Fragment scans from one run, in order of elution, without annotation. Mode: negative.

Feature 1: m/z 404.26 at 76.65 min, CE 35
244.14(5) 254.93(3) 256.42(4) 313.00(4) 317.98(4) 319.05(12) 324.33(15) 328.87(19) 335.25(12) 336.45(10) 340.34(86) 349.33(7) 358.07(100) 359.14(5) 359.93(9) 361.14(3) 365.38(3) 366.23(11) 368.42(14) 369.44(5) 371.56(6) 376.38(2) 386.13(32) 386.96(8) 388.80(4) 389.65(5)

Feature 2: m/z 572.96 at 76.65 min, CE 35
341.53(3) 343.09(2) 393.21(3) 443.10(2) 460.69(2) 471.05(2) 477.40(3) 485.03(2) 504.41(3) 526.22(5) 527.34(5) 529.09(100) 531.86(2) 534.46(5) 537.10(3) 542.37(2) 554.23(6) 555.30(11)

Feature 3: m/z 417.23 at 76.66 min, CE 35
214.86(4) 259.47(5) 290.04(3) 299.46(7) 305.19(3) 317.54(5) 326.34(11) 327.67(5) 329.55(12) 331.12(2) 332.10(8) 335.50(18) 342.82(16) 345.37(14) 349.20(3) 353.40(7) 360.14(2) 369.39(12) 371.05(100) 373.30(28) 374.13(7) 379.48(8) 380.81(11) 385.27(26) 389.07(6) 398.34(5) 399.23(69) 400.64(16)

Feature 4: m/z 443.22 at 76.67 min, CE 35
233.27(17) 237.10(10) 261.98(27) 271.21(19) 276.97(9) 277.58(10) 283.45(10) 301.10(10) 325.27(17) 329.42(16) 335.45(18) 337.32(22) 353.50(43) 354.34(10) 357.45(10) 370.53(10) 371.45(17) 387.53(48) 389.14(100) 397.38(11) 401.33(11) 406.11(17) 407.33(98) 408.15(37) 414.91(28) 425.23(58) 426.27(46) 433.44(14)

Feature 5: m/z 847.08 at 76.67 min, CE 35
448.51(48) 501.96(12) 514.25(12) 516.02(80) 538.47(22) 544.41(40) 587.31(100) 600.36(19) 602.40(19) 678.14(38) 718.55(7) 750.44(57) 762.19(15) 779.19(62) 783.23(25) 800.92(43) 811.41(69) 823.59(31) 844.69(50)

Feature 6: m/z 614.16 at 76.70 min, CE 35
359.30(31) 411.35(30) 465.24(53) 484.64(67) 498.00(17) 509.40(13) 517.53(14) 526.06(23) 539.61(71) 540.47(38) 543.29(22) 546.38(53) 549.12(16) 551.36(17) 552.41(41) 558.13(22) 559.31(47) 567.00(42) 568.24(100) 570.18(67) 578.16(96) 580.31(56) 586.06(23) 595.73(77) 596.36(14) 597.35(30)

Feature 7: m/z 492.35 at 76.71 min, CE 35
255.22(15) 446.09(16) 448.16(3) 454.31(38) 456.22(100) 457.26(14) 475.12(2)

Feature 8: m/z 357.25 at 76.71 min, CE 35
201.28(2) 215.29(3) 229.15(4) 243.17(3) 257.26(9) 269.20(2) 271.24(7) 273.30(2) 283.09(2) 285.17(11) 311.09(5) 313.21(6) 315.50(2) 321.23(3) 323.35(13) 329.36(3) 339.30(100) 341.28(19)

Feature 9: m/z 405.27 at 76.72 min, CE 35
292.93(3) 311.04(22) 314.19(2) 342.32(41) 360.19(100) 362.66(2) 388.36(15) 389.23(4) 390.19(4)

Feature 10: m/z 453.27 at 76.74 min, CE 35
407.36(100) 435.03(6)

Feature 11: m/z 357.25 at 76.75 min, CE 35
213.06(2) 229.26(3) 257.28(4) 259.19(3) 271.39(6) 285.43(3) 297.31(6) 299.20(8) 311.02(5) 313.25(7) 315.53(3) 321.40(8) 323.49(11) 339.29(100) 341.28(12)

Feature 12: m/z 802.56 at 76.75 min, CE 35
455.12(2) 456.57(2) 458.45(6) 471.16(3) 589.14(3) 590.89(2) 702.01(2) 728.23(3) 742.56(100) 744.63(2) 751.39(3) 756.13(5) 758.30(3) 764.61(3) 785.28(7) 802.52(13)

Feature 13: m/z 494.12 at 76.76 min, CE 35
231.28(3) 255.38(2) 256.39(7) 307.03(7) 324.22(2) 378.38(3) 381.23(4) 399.86(3) 429.59(7) 430.26(3) 438.15(4) 448.15(26) 455.34(36) 456.31(100) 457.26(79) 458.26(52) 475.99(23) 476.72(9) 479.16(4)

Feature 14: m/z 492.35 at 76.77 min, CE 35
255.27(14) 445.45(2) 446.16(6) 449.39(2) 454.23(35) 455.27(9) 456.26(100) 457.43(17) 474.10(8)

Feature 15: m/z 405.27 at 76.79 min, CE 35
341.39(25) 359.32(100) 387.20(10)

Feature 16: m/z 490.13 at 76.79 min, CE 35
443.14(2) 444.39(4) 454.27(100) 471.47(4)

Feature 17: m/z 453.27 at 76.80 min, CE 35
407.39(100) 409.23(2) 434.89(5) 435.53(3)

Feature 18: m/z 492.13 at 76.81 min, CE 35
255.16(5) 407.15(3) 445.37(12) 446.41(7) 454.26(36) 455.23(28) 456.31(100)

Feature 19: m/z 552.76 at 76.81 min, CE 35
203.86(11) 219.97(8) 221.90(80) 405.00(2) 429.27(3) 438.16(3) 447.33(2) 454.11(3) 455.72(10) 456.32(100) 457.19(27) 467.14(2) 485.37(3) 493.12(4) 506.28(6) 507.18(8) 508.55(6) 514.56(12) 515.62(4) 516.41(15) 525.22(4) 534.31(11) 535.09(9) 537.20(3)

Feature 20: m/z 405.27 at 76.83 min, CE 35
341.35(23) 359.30(100) 386.98(5) 387.60(6)

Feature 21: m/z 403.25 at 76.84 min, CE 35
307.07(4) 339.37(88) 341.25(2) 357.11(100) 357.93(4) 360.99(4) 368.24(2) 372.87(3) 374.84(3) 381.14(3) 384.42(3) 385.34(30) 387.49(10) 397.34(3)

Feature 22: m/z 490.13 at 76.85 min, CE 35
443.26(3) 444.43(5) 452.05(5) 453.10(2) 454.24(100)

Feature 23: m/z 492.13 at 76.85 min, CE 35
255.28(10) 445.42(18) 446.34(9) 454.28(46) 455.43(33) 456.37(100) 473.31(4) 474.29(6)

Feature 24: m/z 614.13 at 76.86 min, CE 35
282.24(13) 283.31(22) 343.43(11) 356.05(33) 404.23(30) 449.43(41) 499.62(11) 526.28(47) 542.31(27) 551.98(13) 552.69(20) 554.46(8) 558.69(7) 567.27(74) 570.09(24) 578.15(31) 587.72(17) 595.39(21) 596.42(100) 604.74(13)

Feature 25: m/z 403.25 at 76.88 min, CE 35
187.14(4) 191.09(5) 293.03(3) 317.23(3) 339.30(73) 357.18(100) 367.42(4) 385.30(14) 387.30(9) 396.98(3)

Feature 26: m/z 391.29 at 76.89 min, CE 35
327.32(19) 337.34(6) 345.26(100) 356.02(3) 373.28(21) 374.52(9)

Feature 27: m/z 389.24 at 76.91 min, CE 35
171.34(3) 199.14(2) 215.28(3) 219.00(3) 232.99(3) 247.36(7) 261.33(14) 275.17(9) 289.19(10) 301.24(2) 303.35(7) 315.02(4) 325.41(5) 328.97(2) 343.15(18) 344.98(3) 357.40(2) 371.36(100) 372.35(14) 373.37(7)

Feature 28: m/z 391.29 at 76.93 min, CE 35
248.32(3) 305.34(3) 323.09(2) 327.45(15) 332.10(3) 345.27(100) 347.23(8) 373.29(25) 374.41(4) 375.33(3)

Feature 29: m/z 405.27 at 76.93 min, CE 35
292.96(4) 311.03(14) 329.28(15) 338.93(4) 343.31(36) 361.28(31) 389.40(100)

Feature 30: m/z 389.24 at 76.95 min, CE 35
143.16(6) 145.06(3) 186.97(3) 205.13(7) 211.12(4) 217.19(4) 233.12(8) 247.09(8) 261.23(10) 275.21(10) 289.23(11) 295.23(2) 301.32(4) 303.44(2) 321.27(3) 329.44(2) 343.27(19) 345.12(2) 353.30(9) 371.28(100) 372.39(14) 373.40(8) 374.39(2)

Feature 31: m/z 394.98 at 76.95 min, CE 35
326.75(5) 331.06(100) 333.37(4) 348.88(5) 350.73(2) 353.31(2) 359.27(2) 376.41(5) 377.27(13)

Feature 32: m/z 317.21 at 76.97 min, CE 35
299.29(100)

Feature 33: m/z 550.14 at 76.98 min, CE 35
201.77(4) 203.90(13) 219.81(10) 221.92(80) 357.61(2) 408.20(3) 416.28(7) 454.41(3) 456.13(100) 456.79(2) 506.31(10) 507.29(4) 514.06(7) 516.21(41) 524.81(3) 530.11(9) 534.15(7) 535.14(6) 536.73(4)

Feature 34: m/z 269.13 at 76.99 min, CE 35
83.07(2) 100.95(3) 110.97(3) 113.20(3) 125.23(6) 167.05(4) 169.45(4) 170.59(7) 173.23(5) 183.08(8) 184.02(4) 201.18(3) 207.18(23) 209.22(3) 223.22(27) 224.15(10) 225.09(50) 233.04(10) 234.09(8) 241.03(11) 248.95(6) 250.10(5) 251.30(100) 253.26(13) 266.76(9)

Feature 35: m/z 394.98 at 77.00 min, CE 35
331.08(100) 331.87(3) 348.92(5) 351.37(5) 359.28(4) 376.39(4) 377.26(5)

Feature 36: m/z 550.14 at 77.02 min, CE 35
166.95(5) 201.88(5) 219.90(82) 232.28(4) 378.15(3) 380.90(2) 425.09(2) 431.34(5) 454.17(100) 486.97(3) 493.11(4) 504.24(11) 505.11(4) 506.37(3) 512.54(8) 514.29(28) 532.31(7) 533.31(4)

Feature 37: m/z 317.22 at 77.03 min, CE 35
271.00(2) 299.30(100)

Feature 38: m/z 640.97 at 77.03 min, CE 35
275.06(12) 293.05(18) 311.08(4) 329.42(3) 356.31(5) 360.49(7) 398.29(4) 429.16(6) 450.52(2) 488.37(3) 527.14(6) 531.12(100) 537.41(3) 544.19(10) 545.48(34) 547.10(8) 559.16(22) 564.28(10) 564.99(4) 573.12(5) 578.97(24) 583.81(6) 595.51(7) 597.71(14) 604.45(2) 622.83(40) 623.63(13) 641.20(5)

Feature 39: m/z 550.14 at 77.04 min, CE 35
203.85(5) 219.92(14) 221.84(52) 311.22(2) 357.17(3) 372.02(4) 386.33(2) 394.53(3) 454.24(11) 456.21(100) 467.79(4) 479.33(4) 495.52(4) 506.34(9) 507.45(5) 508.43(2) 514.25(9) 515.42(3) 516.35(18) 533.57(8)

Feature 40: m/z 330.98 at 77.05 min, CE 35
285.10(17) 287.14(2) 312.41(3) 313.39(100) 315.27(4)

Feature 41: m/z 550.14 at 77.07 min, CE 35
166.87(6) 201.91(14) 219.84(56) 280.05(3) 314.02(2) 379.71(3) 390.44(2) 435.54(6) 454.19(100) 503.28(2) 504.33(10) 506.57(4) 512.32(5) 514.27(19) 527.80(9) 532.38(13) 550.18(5)

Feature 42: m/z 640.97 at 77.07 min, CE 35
275.01(4) 311.08(5) 381.34(11) 414.31(8) 443.21(5) 454.20(10) 501.25(4) 509.11(6) 527.46(7) 531.19(100) 545.37(38) 567.19(5) 573.07(5) 578.95(33) 586.31(7) 593.09(9) 594.13(3) 594.81(15) 595.53(5) 596.53(11) 598.04(17) 599.98(15) 604.59(16) 612.53(5) 622.80(21) 625.81(9) 634.02(3) 636.18(9)

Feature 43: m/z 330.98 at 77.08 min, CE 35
181.09(2) 234.85(7) 285.15(12) 311.03(4) 312.68(15) 313.31(100) 315.37(2)

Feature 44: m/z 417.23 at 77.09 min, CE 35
183.17(5) 206.66(6) 233.15(9) 277.45(6) 323.61(3) 331.24(8) 333.11(5) 335.28(4) 343.05(10) 353.35(30) 363.46(8) 371.31(100) 373.06(9) 373.95(6) 387.26(5) 395.40(8) 399.25(68) 401.10(10) 401.82(2) 408.69(21)

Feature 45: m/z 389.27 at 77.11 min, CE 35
135.09(3) 173.04(5) 201.09(3) 204.84(3) 227.12(2) 247.17(5) 261.23(4) 275.40(9) 280.98(2) 289.26(7) 293.04(2) 303.25(6) 325.45(4) 335.16(4) 343.32(19) 345.17(3) 353.42(3) 371.31(100) 372.31(20) 373.51(11)

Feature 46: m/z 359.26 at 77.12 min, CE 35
316.18(2) 341.29(100) 342.96(7)

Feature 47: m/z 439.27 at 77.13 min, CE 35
168.09(20) 228.99(20) 230.18(8) 283.71(25) 287.19(8) 323.52(13) 324.98(33) 329.07(7) 331.10(6) 342.06(13) 359.57(10) 367.54(14) 375.17(59) 381.27(9) 383.56(12) 387.18(43) 393.09(100) 393.69(9) 395.64(50) 401.73(16) 403.19(23) 404.32(17) 407.37(6) 411.37(11) 419.45(6) 420.36(42) 421.50(64) 422.12(56)

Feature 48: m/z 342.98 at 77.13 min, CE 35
113.14(2) 184.23(3) 193.04(93) 199.13(3) 203.02(3) 215.06(4) 223.08(3) 235.20(3) 243.03(2) 263.26(3) 271.33(5) 280.16(4) 281.05(5) 285.57(5) 293.10(4) 297.27(6) 298.24(10) 299.16(9) 307.00(11) 311.72(7) 314.96(7) 323.45(4) 324.43(45) 325.39(100) 326.38(25) 327.39(12) 328.80(2) 343.14(4)

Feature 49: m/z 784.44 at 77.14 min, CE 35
341.92(3) 411.08(13) 438.89(4) 454.24(100) 455.24(75) 465.26(2) 603.41(3) 664.83(4) 698.27(6) 709.32(3) 717.29(6) 720.82(4) 723.99(3) 731.48(14) 739.18(11) 741.56(11) 749.08(11) 765.05(2) 767.32(25) 784.78(14)

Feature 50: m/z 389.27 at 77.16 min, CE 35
130.59(3) 171.19(4) 172.93(3) 205.07(3) 213.16(3) 215.37(6) 232.67(2) 233.29(5) 247.29(11) 261.30(6) 273.30(3) 275.37(8) 287.27(5) 289.37(15) 298.80(2) 301.06(3) 303.30(3) 325.33(3) 329.28(10) 339.61(2) 343.28(19) 353.31(6) 355.30(4) 371.31(100) 372.34(33) 373.39(18) 380.46(3)

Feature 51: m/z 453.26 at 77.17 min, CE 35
407.32(100) 417.11(2) 434.99(6)

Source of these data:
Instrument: LTQ-FT (Thermo Fisher Scientific)
Run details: blank injection
Title: LC-MS analysis of parsley
Repository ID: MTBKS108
